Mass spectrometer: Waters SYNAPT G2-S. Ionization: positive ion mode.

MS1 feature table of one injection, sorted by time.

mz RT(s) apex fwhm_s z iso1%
203.139 117 6.6e3 21 - -
375.188 117 6.5e3 21 - -
235.108 117 6.3e3 30 - -
548.256 117 6.2e3 25 - -
444.244 117 6.1e3 16 - -
217.082 117 6.0e3 17 - -
396.177 117 5.9e3 21 - -
299.172 117 5.8e3 26 - -
329.182 117 5.7e3 30 - -
533.258 117 5.6e3 12 - -
361.208 117 5.6e3 17 - -
344.182 117 5.5e3 35 - -
234.123 117 5.4e3 25 - -
371.193 117 5.4e3 17 - -
247.129 117 5.4e3 34 - -
419.213 117 5.4e3 17 - -
189.123 117 5.3e3 34 - -
433.229 117 5.2e3 21 - -
605.278 117 5.0e3 12 - -
415.218 117 4.8e3 21 - -
249.125 117 4.8e3 30 - -
189.087 117 4.7e3 12 - -
514.286 117 4.7e3 51 - -
187.071 117 4.6e3 16 - -
401.203 117 4.5e3 12 - -
147.113 117 4.4e3 16 - -
300.156 117 4.3e3 35 - -
207.113 117 4.2e3 12 - -
357.177 117 4.1e3 30 - -
472.240 117 4.1e3 30 - -
244.093 117 4.0e3 25 - -
346.196 117 4.0e3 30 - -
183.113 117 3.9e3 42 - -
314.171 117 3.8e3 12 - -
418.232 117 3.8e3 25 - -
559.274 117 3.8e3 21 - -
534.235 117 3.7e3 21 - -
432.245 117 3.5e3 25 - -
182.081 117 3.3e3 25 - -
223.107 117 3.2e3 38 - -
213.124 117 3.2e3 42 - -
431.211 117 2.8e3 21 - -
231.170 120 8.7e4 18 1 12
295.165 120 1.6e4 21 - -
136.076 120 1.2e4 30 - -
277.118 120 1.1e4 18 - -
447.244 120 1.1e4 26 - -
314.207 120 1.0e4 21 - -
632.322 120 1.0e4 16 - -
575.264 120 9.5e3 13 - -
510.255 120 8.4e3 16 - -
474.255 120 7.7e3 26 - -
504.265 120 7.6e3 35 - -
253.152 120 6.8e3 16 - -
511.247 120 6.8e3 30 - -
203.103 120 6.7e3 16 - -
618.308 120 6.6e3 26 - -
543.276 120 6.5e3 18 - -
646.304 120 6.4e3 21 - -
357.213 120 6.3e3 18 - -
173.092 120 6.1e3 21 - -
435.191 120 5.8e3 21 - -
461.223 120 5.7e3 26 - -
201.087 120 5.7e3 16 - -
604.292 120 5.6e3 30 - -
489.262 120 5.6e3 16 - -
217.118 120 5.4e3 16 - -
466.231 120 5.2e3 34 - -
375.223 120 5.1e3 25 - -
493.236 120 5.0e3 35 - -
267.134 120 4.9e3 26 - -
557.293 120 4.7e3 25 - -
389.239 120 4.6e3 46 - -
423.223 120 4.4e3 25 - -
573.288 120 4.3e3 26 - -
479.215 120 4.0e3 25 - -
277.155 120 4.0e3 44 - -
595.273 120 4.0e3 39 - -
215.103 120 3.9e3 25 - -
480.246 120 3.8e3 35 - -
544.269 120 3.8e3 42 - -
156.077 120 3.8e3 21 - -
261.145 120 3.7e3 56 - -
571.273 120 3.6e3 68 - -
463.221 120 3.5e3 35 - -
279.097 120 3.4e3 25 - -
251.103 120 3.2e3 30 - -
286.140 120 3.2e3 39 - -
818.396 120 2.9e3 18 - -
472.277 120 2.9e3 42 - -
385.209 120 2.9e3 25 - -
251.150 120 2.9e3 25 - -
120.065 120 2.7e3 44 - -
269.161 120 2.5e3 25 - -
227.175 124 1.9e4 16 - -
615.298 124 1.9e4 16 - -
660.319 124 1.7e4 16 - -
378.202 124 1.3e4 13 - -
446.261 124 1.1e4 21 - -
777.364 124 1.1e4 13 - -
